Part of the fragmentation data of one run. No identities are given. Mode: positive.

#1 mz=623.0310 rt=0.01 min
269.9209/5
289.9306/7
290.9125/4
329.9471/4
331.9413/10
333.9380/5
351.9490/8
393.9614/20
413.9691/16
415.9645/14
455.9808/17
457.9790/5
475.9878/22
477.9842/32
540.0026/87
541.0078/13
558.0127/30
623.0320/100

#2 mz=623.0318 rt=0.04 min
287.9316/7
289.9297/7
329.9441/5
331.9417/12
351.9493/10
353.9443/5
373.9552/5
393.9610/21
413.9709/12
415.9657/12
455.9803/20
457.9771/6
475.9891/22
477.9844/40
540.0037/100
541.0077/12
558.0144/35
623.0314/98

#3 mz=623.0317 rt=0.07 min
269.9199/5
287.9329/6
289.9288/7
331.9416/13
351.9490/9
391.9656/5
393.9620/27
413.9696/17
415.9638/14
455.9821/19
457.9772/7
475.9876/22
477.9853/36
478.9798/5
540.0035/98
541.0061/12
558.0151/35
623.0320/100

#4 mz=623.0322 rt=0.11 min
289.9285/5
329.9477/4
331.9427/10
351.9489/7
373.9560/4
393.9625/21
413.9693/14
415.9649/11
455.9816/15
457.9762/5
475.9876/20
477.9847/35
478.9819/5
540.0032/90
541.0056/11
558.0158/29
623.0321/100

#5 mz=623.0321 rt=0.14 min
269.9200/5
287.9324/5
289.9285/5
331.9424/14
333.9373/5
351.9486/7
393.9620/21
413.9692/14
415.9647/13
455.9806/18
457.9761/7
475.9887/22
477.9833/35
540.0038/89
541.0055/10
558.0138/31
559.0149/5
623.0322/100

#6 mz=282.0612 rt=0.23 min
119.0256/4
182.0357/42
210.0336/56
210.0689/45
211.0368/8
238.0668/100
239.0698/13
282.0620/14

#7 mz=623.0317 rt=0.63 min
287.9329/6
289.9285/6
290.9121/5
331.9412/11
351.9509/8
353.9467/5
393.9624/24
413.9693/13
415.9656/14
455.9825/19
457.9794/5
475.9886/24
477.9851/34
478.9843/5
540.0033/93
541.0057/14
558.0159/36
623.0316/100

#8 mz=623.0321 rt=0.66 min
287.9328/5
289.9286/6
331.9395/8
333.9379/4
351.9490/7
353.9442/4
393.9618/21
413.9687/14
415.9660/13
455.9816/18
457.9772/5
475.9877/19
477.9844/38
540.0036/90
541.0093/12
558.0143/34
559.0200/5
623.0322/100

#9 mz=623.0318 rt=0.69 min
287.9345/5
289.9285/6
331.9422/9
351.9502/7
353.9448/6
393.9616/19
395.9597/5
413.9702/14
415.9640/12
455.9812/16
457.9774/6
475.9892/19
477.9844/31
478.9847/5
540.0038/87
541.0065/11
558.0145/30
623.0326/100

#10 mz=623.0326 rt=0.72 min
245.9191/4
269.9213/4
289.9289/4
331.9402/11
333.9381/4
351.9499/8
373.9558/4
393.9622/19
413.9688/16
415.9663/13
455.9838/16
457.9768/6
475.9893/22
477.9853/40
540.0046/96
541.0059/12
558.0161/31
623.0330/100

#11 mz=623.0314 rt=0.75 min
269.9208/5
289.9289/7
329.9455/4
331.9417/11
351.9488/8
373.9550/4
393.9610/19
413.9701/12
415.9667/11
455.9816/16
457.9746/5
475.9889/17
477.9848/34
540.0031/84
541.0052/11
558.0153/31
559.0142/5
623.0319/100

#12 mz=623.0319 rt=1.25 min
287.9334/4
289.9282/6
329.9458/4
331.9433/11
351.9492/9
353.9467/5
393.9615/19
395.9565/5
413.9702/11
415.9669/13
455.9811/19
457.9785/5
475.9880/20
477.9838/33
540.0032/91
541.0064/11
558.0137/28
623.0317/100

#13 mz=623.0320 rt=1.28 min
289.9299/8
331.9424/13
351.9491/9
353.9446/5
391.9662/4
393.9620/21
395.9575/4
413.9698/15
415.9663/13
455.9829/19
457.9755/7
475.9887/21
477.9845/41
478.9816/4
540.0032/96
541.0068/11
558.0142/35
623.0319/100

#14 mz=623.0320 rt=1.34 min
289.9274/5
331.9415/11
333.9376/4
351.9504/8
393.9614/19
395.9590/5
413.9677/11
415.9644/12
455.9819/17
457.9773/5
475.9884/21
477.9848/35
478.9852/4
540.0024/88
541.0058/11
558.0134/27
559.0147/5
623.0317/100

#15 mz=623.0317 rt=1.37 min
269.9186/4
289.9292/6
331.9400/9
349.9543/5
351.9493/7
353.9455/6
373.9562/5
393.9615/18
413.9703/15
415.9655/15
455.9827/20
457.9777/6
475.9889/24
477.9845/38
540.0035/95
541.0062/11
558.0136/32
623.0312/100

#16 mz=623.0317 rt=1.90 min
289.9293/7
290.9146/4
331.9433/10
351.9473/7
353.9453/4
393.9628/21
395.9575/5
413.9683/13
415.9639/12
455.9821/17
457.9798/5
475.9875/21
477.9844/37
540.0032/96
541.0053/12
558.0145/33
559.0181/5
623.0321/100

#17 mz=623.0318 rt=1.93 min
289.9275/7
290.9125/4
331.9427/10
351.9485/10
353.9464/5
393.9627/20
395.9587/4
413.9698/14
415.9664/13
455.9810/21
457.9793/6
475.9882/20
477.9850/32
540.0035/82
541.0069/10
558.0140/30
559.0182/6
623.0314/100

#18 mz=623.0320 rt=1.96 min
287.9345/5
289.9291/7
329.9458/4
331.9413/10
351.9493/8
373.9572/5
393.9626/22
395.9590/4
413.9689/15
415.9642/14
455.9807/20
457.9767/6
475.9889/23
477.9840/36
540.0034/95
541.0069/14
558.0156/31
623.0322/100

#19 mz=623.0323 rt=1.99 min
269.9206/4
289.9278/5
290.9123/4
291.9235/4
331.9416/10
351.9513/7
393.9613/20
413.9696/14
415.9649/11
455.9818/17
457.9785/5
475.9888/19
477.9848/35
478.9836/4
540.0038/93
541.0046/9
558.0137/30
623.0313/100

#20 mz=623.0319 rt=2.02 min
269.9226/4
287.9363/5
289.9311/6
331.9428/12
351.9472/6
353.9441/6
393.9622/20
413.9715/15
415.9653/13
455.9808/18
457.9784/5
475.9879/21
477.9847/35
540.0027/92
541.0064/11
558.0159/32
559.0200/4
623.0322/100

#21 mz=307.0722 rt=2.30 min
92.9973/21
96.0322/20
108.0105/24
120.0125/69
123.0476/84
124.0555/100
136.0082/40
148.0227/51
183.9841/37
186.0097/20
204.0220/68
210.0347/24
210.0710/23
213.0913/32
238.0673/90
241.0892/76
282.0631/37
307.0727/51

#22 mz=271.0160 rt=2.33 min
80.0108/4
92.0132/64
108.0107/100
109.0140/5
110.0265/12
115.9954/13
155.9844/88
156.9874/5

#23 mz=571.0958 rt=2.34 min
226.0053/4
292.9985/15
301.0586/100
302.0635/13
303.0565/6

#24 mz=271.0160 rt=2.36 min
92.0131/71
93.0163/4
108.0109/100
109.0146/4
110.0265/17
115.9957/15
120.0236/7
155.9841/67
156.9864/6
238.0688/4

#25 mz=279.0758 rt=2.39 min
92.0130/31
108.0107/54
109.0133/7
110.0269/12
122.0401/6
124.0558/100
125.0406/5
125.0584/8
155.9837/30
156.9874/5
186.0091/8
204.0228/51
205.0251/4
213.0919/19
279.0774/7

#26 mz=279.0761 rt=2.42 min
92.0127/38
93.0187/6
95.0231/9
108.0107/50
110.0263/10
122.0395/8
123.0284/5
124.0112/7
124.0558/100
125.0388/7
125.0599/5
155.9849/45
186.0072/5
204.0229/44
205.0304/5
213.0909/18
219.0380/6
279.0772/11

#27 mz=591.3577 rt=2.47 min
306.9887/100
307.9932/12
308.9868/28

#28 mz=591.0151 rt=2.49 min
306.9894/100
307.9911/14
308.9874/24
325.0013/5

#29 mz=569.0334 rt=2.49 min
92.0133/5
108.0118/7
155.9850/78
156.9870/5
157.9798/5
285.0065/100
285.1150/7
286.0096/13
287.0025/15

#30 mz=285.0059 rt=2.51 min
80.0107/11
92.0133/77
93.0176/5
108.0106/100
109.0134/9
110.0268/13
120.0230/7
121.0289/5
129.9863/18
131.9825/6
155.9848/91
157.9823/8

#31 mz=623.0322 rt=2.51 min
289.9281/7
291.9250/5
311.9353/5
331.9426/10
351.9511/9
393.9617/19
413.9691/13
415.9641/11
455.9821/16
457.9768/7
475.9888/25
477.9848/36
478.9827/5
540.0036/95
541.0054/14
558.0146/37
559.0161/5
623.0312/100

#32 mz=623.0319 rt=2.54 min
287.9331/5
289.9285/5
331.9423/13
351.9495/9
373.9535/5
393.9626/21
395.9597/5
413.9698/13
415.9653/16
455.9827/18
457.9780/6
475.9875/22
477.9841/36
478.9872/5
540.0029/98
541.0065/13
558.0139/32
623.0328/100

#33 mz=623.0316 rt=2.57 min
287.9349/5
289.9278/5
291.9225/5
329.9482/4
331.9420/12
351.9508/9
353.9444/5
393.9634/20
413.9704/14
415.9647/11
455.9828/18
457.9774/7
475.9894/19
477.9824/38
540.0034/91
541.0061/13
558.0153/32
623.0324/100

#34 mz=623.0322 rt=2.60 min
287.9330/5
289.9262/6
291.9240/5
331.9409/9
351.9490/7
353.9435/4
393.9630/22
413.9692/13
415.9643/14
455.9812/21
457.9774/6
475.9890/25
477.9848/35
478.9854/5
540.0034/100
541.0049/11
558.0146/32
623.0316/100

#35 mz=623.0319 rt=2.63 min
289.9299/4
329.9474/5
331.9416/11
333.9396/5
351.9481/7
393.9637/19
395.9585/4
413.9673/13
415.9653/12
455.9819/20
457.9784/5
475.9888/18
477.9847/36
540.0036/93
541.0034/10
558.0134/30
559.0172/4
623.0314/100

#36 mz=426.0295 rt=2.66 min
108.0115/19
115.9956/4
155.9839/100
156.0524/10
156.9857/9
157.0559/5
183.0696/9
247.0358/13
311.0058/10

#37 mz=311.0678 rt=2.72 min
92.0130/19
108.0112/41
110.0270/7
154.0343/15
155.0420/8
155.9851/26
156.0505/100
157.0541/6
173.0352/7
218.0025/7
245.0856/10
311.0666/13

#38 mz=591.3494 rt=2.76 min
233.1132/12
278.1746/100
279.1785/19

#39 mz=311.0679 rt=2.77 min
80.0113/6
92.0111/14
108.0096/53
110.0249/6
123.0101/6
141.0269/17
154.0356/8
155.0412/8
155.9852/25
156.0492/100
157.0527/9
163.0888/5
173.0626/5
218.0015/14
245.0844/16
311.0661/13

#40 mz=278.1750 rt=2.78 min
91.0178/44
105.0358/53
117.0374/65
129.0397/26
155.0584/40
178.0530/37
179.0608/34
191.0624/100
192.0678/25
193.0782/15
203.0641/38
204.0705/40
205.0793/55
217.0803/17
218.0887/71
233.1133/62
234.1176/14
278.1749/21

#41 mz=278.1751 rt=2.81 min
91.0180/41
105.0357/51
117.0384/60
129.0396/17
155.0581/35
178.0537/23
179.0611/43
191.0628/100
192.0689/33
193.0782/14
203.0630/39
204.0716/36
205.0789/51
218.0887/73
219.0919/13
233.1136/60
234.1171/13
278.1760/20

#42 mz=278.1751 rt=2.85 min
91.0173/37
105.0357/58
117.0381/64
129.0392/24
155.0589/32
178.0538/31
179.0615/44
191.0626/100
192.0680/30
193.0781/21
203.0637/31
204.0706/32
205.0790/70
218.0886/65
219.0924/20
233.1141/57
234.1165/12
278.1772/25

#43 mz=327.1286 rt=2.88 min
121.0326/6
123.0494/8
174.9861/4
198.0683/8
226.0692/5
240.0482/5
254.0646/6
282.0611/71
283.0674/7
284.0708/4
300.0724/100
301.0771/15

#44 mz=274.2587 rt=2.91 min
70.0258/5
88.0386/17
106.0519/10
117.0392/2
121.0695/2
191.0573/4
205.0789/2
212.2171/2
230.2284/3
256.2485/16
257.2474/5
274.2581/100

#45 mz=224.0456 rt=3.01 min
73.0074/6
118.9650/6
132.9837/12
150.9966/5
152.9783/6
166.9565/5
169.0085/35
170.0091/6
170.9881/5
180.9563/8
190.9785/41
191.9790/10
194.9715/9
207.0102/27
208.9899/100
209.9922/13
210.9899/17
214.9659/9

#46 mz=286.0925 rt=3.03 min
184.0885/25
212.0861/27
268.0801/100
269.0837/27
286.0934/20

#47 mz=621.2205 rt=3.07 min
322.0926/100
323.0964/18
393.9631/6
413.9699/5
415.9658/5
455.9811/7
475.9871/6
477.9846/15
540.0034/30
541.0056/4
558.0132/10

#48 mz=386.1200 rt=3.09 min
106.0310/9
108.0127/5
109.0680/4
125.0290/9
155.9831/12
214.0621/5
215.0720/10
229.0885/100
230.0965/46
231.1042/36
293.0570/4
311.0686/4
320.1393/6
386.1192/35

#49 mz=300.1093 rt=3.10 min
95.0472/5
122.0741/4
145.0397/6
155.0831/5
212.0854/17
252.0451/5
268.0801/100
269.0820/20
270.0985/4
286.0907/14

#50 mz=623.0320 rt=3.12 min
289.9271/5
290.9135/5
331.9413/11
333.9368/5
351.9506/8
353.9442/5
393.9617/21
413.9698/14
415.9635/13
455.9817/17
457.9752/5
475.9893/26
477.9835/32
540.0040/98
541.0068/14
558.0142/36
559.0123/5
623.0332/100

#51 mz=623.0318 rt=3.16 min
268.0817/6
289.9279/7
313.1176/6
331.9431/10
333.9360/5
336.1090/9
351.9495/5
393.9598/16
413.9686/12
415.9630/10
455.9825/16
475.9869/26
477.9837/35
478.9785/6
540.0019/77
541.0009/8
558.0157/36
623.0313/100

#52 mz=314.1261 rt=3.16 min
184.0884/7
212.0861/12
268.0808/100
269.0842/18
286.0926/9

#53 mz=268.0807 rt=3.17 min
156.0540/4
184.0884/97
185.0917/12
212.0861/66
213.0900/9
268.0807/100

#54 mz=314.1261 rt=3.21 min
184.0888/8
212.0864/15
268.0809/100
269.0845/15
286.0927/18

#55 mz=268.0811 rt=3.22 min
184.0891/100
185.0981/5
196.0912/5
212.0862/82
213.0883/5
268.0807/73

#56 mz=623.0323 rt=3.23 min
125.9596/5
289.9274/7
331.9420/12
336.1077/15
351.9511/7
373.9597/5
393.9622/21
413.9670/17
415.9634/13
455.9836/21
457.9757/7
475.9908/20
477.9839/37
478.9809/7
540.0042/90
541.0067/9
558.0175/27
623.0322/100

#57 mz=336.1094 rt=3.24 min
127.0071/1
308.0790/4
309.0785/2
334.1605/1
336.1084/100

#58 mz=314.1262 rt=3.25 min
184.0891/7
212.0861/12
268.0810/100
269.0838/17
286.0928/21

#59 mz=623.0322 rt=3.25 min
287.9309/4
290.9145/4
331.9420/8
336.1084/9
351.9495/10
353.9459/4
393.9626/21
413.9698/8
415.9653/13
455.9829/19
457.9781/6
475.9889/18
477.9849/28
478.9833/4
540.0038/84
541.0064/11
558.0146/31
623.0318/100

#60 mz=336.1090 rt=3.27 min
308.0765/13
309.0724/1
336.1092/100

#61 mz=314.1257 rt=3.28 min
149.0318/4
184.0883/9
212.0856/14
268.0811/100
269.0851/15
286.0928/23

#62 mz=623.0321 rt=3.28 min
269.9233/6
287.9334/6
289.9276/8
331.9405/12
336.1098/8
351.9503/8
393.9624/24
395.9636/6
413.9673/14
415.9649/13
455.9816/16
457.9774/6
475.9875/27
477.9841/43
540.0038/95
541.0042/12
558.0140/34
623.0312/100

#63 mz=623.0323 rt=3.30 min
247.9157/5
287.9319/6
289.9301/5
331.9420/8
351.9502/9
373.9543/5
393.9631/22
413.9706/19
415.9656/16
455.9801/21
457.9758/7
475.9887/24
477.9844/44
478.9875/7
540.0035/92
541.0038/12
558.0116/35
623.0316/100

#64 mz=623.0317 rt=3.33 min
289.9269/5
291.9252/5
331.9424/12
333.9373/4
336.1054/5
351.9488/8
353.9455/5
393.9603/19
395.9598/6
413.9697/17
415.9632/13
455.9808/18
475.9901/20
477.9839/40
540.0026/96
541.0070/12
558.0146/33
623.0327/100

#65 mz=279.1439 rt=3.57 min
84.0449/6
92.0208/6
105.0360/7
111.0098/6
117.0381/6
120.9968/9
141.0416/6
148.9953/100
149.9975/7
155.0581/7
157.0723/5
178.0532/11
179.0571/9
191.0626/12
203.0619/7
218.0880/5
219.0399/5
233.1171/8

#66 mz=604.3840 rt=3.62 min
87.0069/6
123.0479/6
163.0488/15
177.1039/100
184.0448/5
207.0802/48
208.0811/7
219.1198/16
263.1476/59
264.1521/7

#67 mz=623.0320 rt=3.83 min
290.9118/4
331.9399/5
349.9518/4
351.9479/9
352.9399/5
373.9618/4
393.9638/15
413.9667/11
415.9663/8
416.9595/4
455.9835/20
457.9817/4
475.9888/20
477.9855/30
540.0037/88
541.0048/16
558.0139/36
623.0318/100

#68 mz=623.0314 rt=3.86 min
287.9324/5
290.9132/4
331.9457/9
351.9466/5
373.9536/4
391.9649/4
393.9630/18
395.9589/4
413.9691/11
415.9666/10
455.9804/12
457.9786/8
475.9885/21
477.9855/32
540.0032/83
541.0068/15
558.0137/31
623.0321/100

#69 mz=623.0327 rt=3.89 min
245.9188/4
289.9281/5
311.9354/4
331.9395/8
351.9511/4
393.9624/18
395.9588/4
411.9706/4
413.9697/9
415.9634/10
455.9857/16
475.9898/17
477.9868/32
478.9901/4
540.0047/93
541.0073/16
558.0139/30
623.0321/100

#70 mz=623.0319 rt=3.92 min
269.9217/6
287.9333/5
289.9300/9
331.9420/9
351.9472/11
352.9384/5
393.9619/20
395.9577/5
413.9691/13
415.9613/10
455.9807/17
457.9763/8
475.9870/19
477.9839/37
540.0018/78
541.0114/13
558.0147/34
623.0312/100

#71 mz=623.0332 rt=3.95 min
125.9614/5
269.9196/5
290.9158/6
329.9443/4
331.9422/13
351.9488/8
353.9479/4
393.9622/21
413.9688/13
415.9644/15
455.9820/18
475.9877/21
477.9838/47
478.9838/5
540.0048/100
541.0028/11
558.0148/29
623.0329/95

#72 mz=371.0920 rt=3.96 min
73.0060/10
91.0215/16
167.0297/13
225.0239/12
266.9836/25
268.9621/31
270.9600/12
283.0131/29
284.0150/10
284.9948/100
285.9959/36
286.9941/19
299.0471/57
300.0473/19
301.0444/10
303.0067/16
355.0614/10
369.2942/9

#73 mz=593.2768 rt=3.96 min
133.0553/5
138.0318/6
239.0778/6
261.1259/6
278.1756/15
279.0819/6
461.2267/7
463.2113/5
506.2749/7
533.2552/17
534.2576/14
591.2583/7
593.2755/100

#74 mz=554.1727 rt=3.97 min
73.0063/9
223.0435/85
224.0464/25
225.0254/52
266.9833/11
284.9952/53
285.9935/13
286.9910/13
297.0666/9
299.0481/100
300.0474/30
301.0449/18
304.0099/8
355.0601/73
356.0594/35
357.0611/16
359.0217/9
373.0683/12

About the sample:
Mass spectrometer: impact HD
Sample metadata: run type: pooled QC
Dataset: Pseudo-nitzschia multistriata
